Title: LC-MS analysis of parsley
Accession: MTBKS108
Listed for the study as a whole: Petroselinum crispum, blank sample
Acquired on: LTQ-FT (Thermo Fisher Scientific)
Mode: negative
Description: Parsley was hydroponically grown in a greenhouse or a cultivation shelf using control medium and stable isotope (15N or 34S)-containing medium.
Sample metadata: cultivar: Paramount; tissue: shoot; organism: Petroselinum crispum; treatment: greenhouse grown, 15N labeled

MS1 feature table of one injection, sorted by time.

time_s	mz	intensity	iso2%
1833	427.182	1.7e4	-
1836	715.303	3.8e4	6
1836	877.355	3.7e4	12
1836	945.308	2.0e4	-
1836	709.293	1.8e4	-
1836	473.188	1.7e4	-
1838	1159.468	2.5e4	-
1838	719.281	2.4e4	7
1838	727.339	2.3e4	-
1838	809.311	2.1e4	-
1838	481.193	1.9e4	-
1841	673.293	7.2e4	5
1841	445.139	5.9e4	-
1841	831.258	3.0e4	16
1841	399.133	2.8e4	-
1841	381.123	1.8e4	-
1843	583.274	6.4e4	-
1843	478.129	4.2e4	-
1843	787.233	2.3e4	-
1846	371.156	2.7e4	-
1846	219.101	1.9e4	-
1848	377.146	3.2e4	-
1848	511.204	3.1e4	-
1848	389.146	1.9e4	-
1850	445.193	8.1e4	-
1853	495.209	8.3e4	-
1853	309.119	6.1e4	-
1853	927.335	5.0e4	11
1853	895.308	3.6e4	-
1853	715.315	2.1e4	-
1853	683.290	1.9e4	-
1855	741.245	6.6e4	6
1857	219.101	3.4e4	-
1857	593.173	1.8e4	-
1860	747.198	7.9e4	7
1860	783.256	7.2e4	6
1860	315.072	6.0e4	-
1860	711.235	4.4e4	7
1860	881.292	2.1e4	12
1860	1159.322	1.9e4	24
1862	501.219	1.8e4	-
1862	679.246	1.7e4	-
1864	376.170	2.2e4	-
1869	455.177	1.7e4	-
1872	351.130	7.6e4	-
1872	507.209	5.0e4	-
1872	337.151	3.7e4	-
1872	391.161	3.6e4	-
1872	461.203	2.7e4	-
1872	609.277	1.8e4	-
1874	395.192	5.4e4	-
1874	523.203	5.2e4	-
1874	341.091	4.5e4	4
1874	279.109	4.1e4	-
1876	469.193	4.5e4	-
1876	643.282	2.3e4	8
1876	449.167	2.2e4	-
1876	423.187	1.6e4	-
1879	363.166	8.3e4	-
1879	525.219	5.0e4	-
1884	825.339	2.4e4	-
1886	951.297	4.9e4	11
1886	773.344	2.1e4	-
1886	705.264	1.9e4	-
1888	391.125	2.2e4	-
1888	407.156	1.8e4	-
1888	817.243	1.6e4	-
1891	693.260	3.1e4	-
1891	963.297	2.4e4	14
1893	533.151	8.1e4	-
1893	487.146	2.6e4	-
1893	325.093	2.3e4	-
1896	375.093	1.9e4	-
1896	741.282	1.6e4	-
1898	457.193	7.2e4	-
1898	411.187	5.9e4	-
1898	887.339	3.0e4	13
1898	451.219	2.5e4	-
1900	805.240	2.1e4	-
1903	887.302	5.4e4	9
1905	402.087	2.1e4	-
1908	375.093	2.6e4	-
1910	741.245	3.4e4	7
1910	659.183	2.5e4	-
1915	597.203	3.5e4	-
1917	823.307	4.0e4	-
1920	501.125	1.7e4	-
1922	527.154	2.4e4	-
1925	449.203	4.9e4	-
1927	379.161	2.7e4	-
1937	895.234	3.4e4	11
1937	909.250	2.2e4	-
1945	363.166	2.2e4	-
1947	367.161	3.6e4	-
1947	395.156	2.7e4	-
1947	623.178	1.9e4	-
1947	509.188	1.7e4	-
1950	385.154	2.2e4	-
1950	441.162	2.2e4	-
1952	409.172	3.6e4	-
